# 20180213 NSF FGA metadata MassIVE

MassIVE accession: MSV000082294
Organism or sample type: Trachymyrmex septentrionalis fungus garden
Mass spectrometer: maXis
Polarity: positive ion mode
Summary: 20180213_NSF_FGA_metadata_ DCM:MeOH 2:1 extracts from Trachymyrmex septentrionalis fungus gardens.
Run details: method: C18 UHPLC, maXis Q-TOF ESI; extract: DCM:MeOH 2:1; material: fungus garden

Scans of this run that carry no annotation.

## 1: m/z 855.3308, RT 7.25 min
855.319 | 100 / 603.220 | 49 / 393.132 | 48 / 193.090 | 38 / 209.120 | 33 / 604.222 | 28 / 216.079 | 24 / 602.245 | 21 / 601.219 | 16 / 795.320 | 15

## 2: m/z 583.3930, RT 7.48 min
583.393 | 100 / 558.013 | 16 / 563.375 | 6 / 580.396 | 6 / 581.412 | 6 / 279.231 | 6 / 267.121 | 6 / 331.199 | 5 / 201.176 | 5 / 291.207 | 5

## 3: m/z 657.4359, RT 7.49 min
267.125 | 100 / 323.188 | 93 / 324.190 | 22 / 415.175 | 22 / 527.303 | 20 / 163.116 | 18 / 471.242 | 17 / 219.177 | 16 / 268.127 | 12 / 149.060 | 12

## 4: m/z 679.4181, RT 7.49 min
679.416 | 100 / 184.072 | 8 / 677.467 | 4 / 539.425 | 3 / 156.170 | 3 / 537.408 | 3 / 416.183 | 3 / 411.190 | 3 / 303.186 | 3 / 676.346 | 2

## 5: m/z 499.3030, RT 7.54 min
499.305 | 100 / 236.130 | 9 / 165.089 | 9 / 325.244 | 6 / 286.188 | 5 / 171.116 | 5 / 212.061 | 5 / 339.229 | 5 / 497.365 | 5 / 182.064 | 5

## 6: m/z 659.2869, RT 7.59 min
659.284 | 100 / 323.176 | 7 / 539.248 | 5 / 147.104 | 5 / 357.230 | 5 / 583.240 | 4 / 133.070 | 4 / 274.188 | 4 / 517.375 | 4 / 268.113 | 4

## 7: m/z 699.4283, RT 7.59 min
659.283 | 100 / 660.290 | 34 / 699.432 | 27 / 581.240 | 14 / 481.282 | 10 / 661.301 | 7 / 637.296 | 7 / 337.026 | 5 / 225.110 | 4 / 427.274 | 4

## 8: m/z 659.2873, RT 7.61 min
659.287 | 100 / 573.247 | 24 / 323.183 | 18 / 136.062 | 17 / 459.145 | 16 / 657.410 | 15 / 458.148 | 15 / 209.121 | 14 / 539.242 | 14 / 163.165 | 13

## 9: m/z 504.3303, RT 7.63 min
504.332 | 100 / 444.311 | 64 / 392.214 | 28 / 236.129 | 26 / 190.125 | 26 / 332.188 | 25 / 249.113 | 20 / 445.308 | 20 / 254.138 | 16 / 163.113 | 15

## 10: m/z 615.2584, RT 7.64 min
539.236 | 100 / 540.239 | 34 / 612.416 | 30 / 613.403 | 16 / 541.243 | 15 / 251.094 | 12 / 303.153 | 10 / 587.241 | 10 / 459.365 | 10 / 288.215 | 9

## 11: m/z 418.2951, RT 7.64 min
418.296 | 100 / 149.068 | 17 / 178.097 | 16 / 306.165 | 16 / 105.068 | 15 / 212.114 | 15 / 343.246 | 15 / 195.116 | 14 / 208.939 | 14 / 376.190 | 14

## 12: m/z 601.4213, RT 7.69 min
543.383 | 100 / 505.335 | 94 / 389.256 | 87 / 175.136 | 71 / 599.426 | 69 / 157.121 | 60 / 117.087 | 59 / 255.150 | 58 / 313.195 | 56 / 447.284 | 52

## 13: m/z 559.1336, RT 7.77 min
559.130 | 100 / 109.065 | 23 / 398.374 | 20 / 135.119 | 20 / 557.378 | 20 / 556.380 | 19 / 214.080 | 19 / 313.189 | 18 / 315.147 | 16 / 177.089 | 16

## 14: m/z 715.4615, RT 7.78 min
715.462 | 100 / 497.314 | 65 / 241.143 | 22 / 498.320 | 17 / 411.271 | 10 / 109.101 | 8 / 243.155 | 7 / 137.104 | 7 / 172.055 | 7 / 208.131 | 5

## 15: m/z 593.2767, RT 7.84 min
593.277 | 100 / 591.259 | 22 / 533.258 | 15 / 534.253 | 15 / 591.348 | 10 / 235.132 | 10 / 565.261 | 9 / 493.255 | 8 / 419.210 | 7 / 447.229 | 7

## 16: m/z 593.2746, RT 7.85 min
593.278 | 100 / 533.251 | 45 / 591.355 | 25 / 531.238 | 17 / 263.129 | 13 / 591.259 | 13 / 531.341 | 12 / 534.260 | 11 / 281.140 | 10 / 190.125 | 10

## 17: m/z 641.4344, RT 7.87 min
641.432 | 100 / 639.272 | 12 / 545.374 | 6 / 621.415 | 5 / 283.300 | 5 / 552.272 | 5 / 220.175 | 5 / 299.237 | 5 / 182.055 | 4 / 503.254 | 4

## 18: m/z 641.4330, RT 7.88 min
641.433 | 100 / 216.077 | 9 / 209.117 | 8 / 639.278 | 8 / 505.330 | 7 / 193.083 | 6 / 255.222 | 5 / 552.213 | 4 / 244.155 | 4 / 639.473 | 4

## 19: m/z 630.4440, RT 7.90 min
505.336 | 100 / 563.384 | 69 / 117.092 | 61 / 313.200 | 61 / 447.288 | 54 / 621.413 | 44 / 236.206 | 36 / 389.247 | 33 / 233.173 | 28 / 115.077 | 28

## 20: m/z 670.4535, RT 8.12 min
670.457 | 100 / 575.504 | 15 / 622.018 | 14 / 284.156 | 10 / 121.104 | 10 / 193.084 | 10 / 573.483 | 8 / 636.419 | 8 / 650.555 | 8 / 564.368 | 8

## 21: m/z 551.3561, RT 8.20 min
551.361 | 100 / 167.071 | 50 / 185.081 | 41 / 491.341 | 37 / 183.063 | 31 / 267.091 | 19 / 139.076 | 18 / 186.085 | 18 / 193.056 | 18 / 164.071 | 17

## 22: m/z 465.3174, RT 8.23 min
465.319 | 100 / 463.299 | 30 / 353.199 | 17 / 109.102 | 15 / 113.063 | 12 / 147.035 | 12 / 217.202 | 11 / 398.376 | 11 / 215.167 | 11 / 157.086 | 11

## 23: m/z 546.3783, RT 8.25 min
546.383 | 100 / 544.365 | 32 / 434.245 | 20 / 433.244 | 13 / 491.331 | 10 / 435.256 | 9 / 378.196 | 8 / 165.057 | 8 / 531.422 | 8 / 183.071 | 8

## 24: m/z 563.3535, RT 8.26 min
563.360 | 100 / 197.085 | 32 / 198.085 | 22 / 391.210 | 21 / 251.202 | 19 / 151.076 | 18 / 503.341 | 17 / 95.054 | 15 / 538.701 | 15 / 560.397 | 14

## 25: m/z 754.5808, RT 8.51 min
184.075 | 100 / 275.237 | 17 / 274.250 | 15 / 257.227 | 11 / 556.511 | 9 / 245.232 | 8 / 145.100 | 7 / 276.246 | 6 / 574.520 | 5 / 159.115 | 5

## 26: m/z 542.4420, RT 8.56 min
542.438 | 100 / 158.083 | 74 / 140.070 | 65 / 524.428 | 39 / 176.090 | 37 / 506.425 | 18 / 249.187 | 14 / 525.426 | 14 / 128.070 | 11 / 228.055 | 10

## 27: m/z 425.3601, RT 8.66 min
211.155 | 100 / 173.098 | 78 / 191.065 | 75 / 301.233 | 75 / 108.095 | 69 / 163.073 | 69 / 229.156 | 68 / 269.225 | 67 / 113.061 | 67 / 170.165 | 67

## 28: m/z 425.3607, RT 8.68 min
425.362 | 100 / 149.133 | 4 / 95.083 | 3 / 135.109 | 3 / 167.992 | 3 / 303.266 | 3 / 105.069 | 3 / 147.119 | 3 / 175.145 | 3 / 177.162 | 3

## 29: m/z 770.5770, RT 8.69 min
184.075 | 100 / 290.250 | 68 / 590.506 | 27 / 572.501 | 25 / 278.248 | 25 / 308.257 | 24 / 591.516 | 16 / 392.349 | 14 / 291.252 | 12 / 273.221 | 12

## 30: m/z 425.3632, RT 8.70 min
425.360 | 100 / 109.105 | 19 / 217.198 | 17 / 95.086 | 16 / 175.114 | 15 / 345.308 | 13 / 147.118 | 11 / 135.053 | 11 / 357.365 | 10 / 131.084 | 10

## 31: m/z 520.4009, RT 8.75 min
250.147 | 100 / 520.401 | 34 / 191.106 | 28 / 278.140 | 20 / 296.147 | 18 / 149.096 | 14 / 408.283 | 13 / 209.120 | 10 / 251.152 | 10 / 232.134 | 9

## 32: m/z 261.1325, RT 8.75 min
261.130 | 100 / 120.085 | 16 / 123.083 | 13 / 156.144 | 11 / 138.063 | 10 / 203.055 | 8 / 141.860 | 7 / 188.072 | 6 / 259.145 | 5

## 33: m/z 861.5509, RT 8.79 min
415.178 | 100 / 527.300 | 63 / 471.240 | 55 / 528.303 | 33 / 416.180 | 24 / 861.552 | 22 / 472.236 | 21 / 731.413 | 21 / 563.228 | 17 / 619.297 | 12

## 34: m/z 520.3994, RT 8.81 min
250.145 | 100 / 191.106 | 68 / 278.140 | 26 / 232.140 | 24 / 251.150 | 18 / 219.101 | 17 / 296.152 | 17 / 173.095 | 15 / 209.115 | 13 / 188.110 | 11

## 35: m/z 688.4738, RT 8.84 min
688.475 | 100 / 628.459 | 20 / 308.151 | 13 / 516.326 | 9 / 629.454 | 8 / 576.352 | 6 / 686.469 | 6 / 251.094 | 5 / 630.458 | 4 / 290.140 | 4

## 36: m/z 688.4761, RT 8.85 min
688.474 | 100 / 628.453 | 25 / 308.149 | 20 / 629.457 | 12 / 262.145 | 10 / 686.460 | 10 / 516.329 | 10 / 576.349 | 8 / 290.142 | 7 / 577.359 | 6

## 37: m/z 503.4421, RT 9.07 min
503.444 | 100 / 501.428 | 15 / 390.263 | 12 / 260.129 | 8 / 372.252 | 6 / 135.114 | 3 / 147.047 | 3 / 240.033 | 3 / 149.054 | 3 / 279.266 | 3

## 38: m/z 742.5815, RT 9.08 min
276.269 | 100 / 286.272 | 18 / 277.271 | 13 / 299.060 | 12 / 544.502 | 12 / 281.052 | 11 / 259.241 | 11 / 545.507 | 10 / 382.329 | 9 / 262.251 | 8

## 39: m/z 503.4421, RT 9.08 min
503.435 | 100 / 501.444 | 24 / 278.140 | 22 / 501.412 | 20 / 260.122 | 17 / 390.267 | 14 / 163.075 | 14 / 501.368 | 12 / 209.154 | 11 / 169.158 | 11

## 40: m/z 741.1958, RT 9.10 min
299.060 | 100 / 281.050 | 69 / 359.023 | 45 / 276.267 | 39 / 341.017 | 29 / 282.051 | 28 / 167.054 | 27 / 355.068 | 25 / 221.085 | 24 / 225.039 | 22

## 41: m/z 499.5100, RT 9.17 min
109.102 | 100 / 125.102 | 50 / 497.430 | 49 / 421.841 | 45 / 123.116 | 42 / 117.082 | 42 / 155.118 | 42 / 95.076 | 40 / 497.512 | 35 / 469.306 | 35

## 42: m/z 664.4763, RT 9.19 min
664.479 | 100 / 552.357 | 38 / 298.276 | 16 / 648.630 | 12 / 262.253 | 12 / 380.212 | 11 / 492.338 | 9 / 662.507 | 9 / 278.137 | 9 / 280.261 | 9

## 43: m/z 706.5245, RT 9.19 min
706.525 | 100 / 594.392 | 58 / 482.274 | 28 / 595.403 | 19 / 483.279 | 18 / 436.266 | 17 / 306.137 | 14 / 438.287 | 12 / 177.083 | 12 / 260.132 | 11

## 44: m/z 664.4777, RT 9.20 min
664.476 | 100 / 298.274 | 46 / 648.628 | 37 / 552.355 | 34 / 260.127 | 32 / 280.264 | 28 / 506.338 | 19 / 390.263 | 17 / 662.513 | 16 / 622.036 | 16

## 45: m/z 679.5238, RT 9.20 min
391.260 | 100 / 465.333 | 59 / 409.271 | 58 / 335.195 | 46 / 353.207 | 39 / 679.533 | 34 / 279.136 | 33 / 392.262 | 29 / 466.331 | 25 / 483.346 | 17

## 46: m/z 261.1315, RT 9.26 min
261.133 | 100 / 185.052 | 12 / 200.124 | 9 / 257.708 | 7 / 228.079 | 6

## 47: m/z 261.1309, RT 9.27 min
261.132 | 100 / 183.086 | 11 / 160.099 | 9 / 145.064 | 9 / 165.055 | 8 / 172.069 | 7 / 173.094 | 7 / 185.122 | 5 / 166.130 | 4

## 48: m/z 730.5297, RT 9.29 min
730.527 | 100 / 589.517 | 47 / 618.397 | 27 / 228.085 | 24 / 728.504 | 17 / 555.415 | 16 / 616.392 | 15 / 590.520 | 15 / 239.089 | 14 / 619.403 | 12

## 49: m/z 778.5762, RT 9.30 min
778.582 | 100 / 184.075 | 12 / 775.541 | 4 / 776.541 | 4 / 259.144 | 3 / 198.985 | 2 / 295.169 | 2 / 177.167 | 2 / 339.188 | 2 / 715.506 | 2

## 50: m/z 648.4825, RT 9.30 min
286.142 | 100 / 304.154 | 49 / 648.475 | 31 / 322.164 | 26 / 190.123 | 24 / 490.345 | 21 / 323.169 | 19 / 379.225 | 18 / 287.147 | 17 / 378.231 | 17

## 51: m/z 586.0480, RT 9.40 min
558.014 | 100 / 586.051 | 45 / 475.995 | 23 / 584.531 | 14 / 413.973 | 13 / 558.067 | 13 / 559.021 | 11 / 183.112 | 11 / 204.977 | 11 / 191.964 | 10

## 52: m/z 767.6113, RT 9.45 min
308.153 | 100 / 290.139 | 60 / 184.075 | 41 / 262.144 | 33 / 309.155 | 24 / 235.165 | 20 / 292.161 | 19 / 128.113 | 18 / 456.227 | 18 / 266.846 | 18

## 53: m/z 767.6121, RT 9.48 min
308.148 | 100 / 251.089 | 36 / 309.149 | 27 / 157.121 | 24 / 184.073 | 22 / 767.621 | 20 / 234.149 | 17 / 306.130 | 15 / 272.126 | 12 / 512.350 | 12

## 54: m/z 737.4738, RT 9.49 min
737.468 | 100 / 599.505 | 9 / 308.144 | 5 / 177.164 | 3 / 735.503 | 3 / 174.135 | 3 / 600.495 | 3 / 137.096 | 3 / 216.130 | 3 / 345.172 | 2

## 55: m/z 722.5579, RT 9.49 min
308.151 | 100 / 290.142 | 29 / 251.094 | 25 / 262.148 | 24 / 234.146 | 13 / 280.153 | 13 / 309.153 | 11 / 216.142 | 11 / 244.135 | 11 / 288.120 | 9

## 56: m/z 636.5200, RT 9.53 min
264.125 | 100 / 262.110 | 78 / 220.099 | 40 / 236.128 | 29 / 190.123 | 21 / 163.112 | 19 / 192.138 | 18 / 280.115 | 16 / 150.090 | 13 / 216.108 | 13

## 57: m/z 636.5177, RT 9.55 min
264.125 | 100 / 190.121 | 20 / 192.138 | 20 / 163.113 | 18 / 218.119 | 16 / 236.132 | 14 / 265.126 | 14 / 150.092 | 13 / 220.103 | 11 / 262.109 | 10

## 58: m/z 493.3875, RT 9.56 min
493.380 | 100 / 381.261 | 82 / 269.132 | 14 / 382.267 | 11 / 336.821 | 11 / 161.874 | 10 / 149.101 | 10 / 114.123 | 9 / 285.821 | 9 / 491.224 | 8

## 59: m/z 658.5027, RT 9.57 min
658.503 | 100 / 546.376 | 30 / 547.374 | 9 / 434.251 | 7 / 435.256 | 4 / 548.375 | 3 / 306.132 | 3 / 416.235 | 2 / 546.300 | 2 / 656.480 | 2

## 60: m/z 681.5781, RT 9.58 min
264.124 | 100 / 282.283 | 38 / 301.287 | 36 / 666.644 | 36 / 648.611 | 34 / 300.292 | 31 / 264.268 | 31 / 192.144 | 23 / 282.135 | 20 / 679.613 | 19
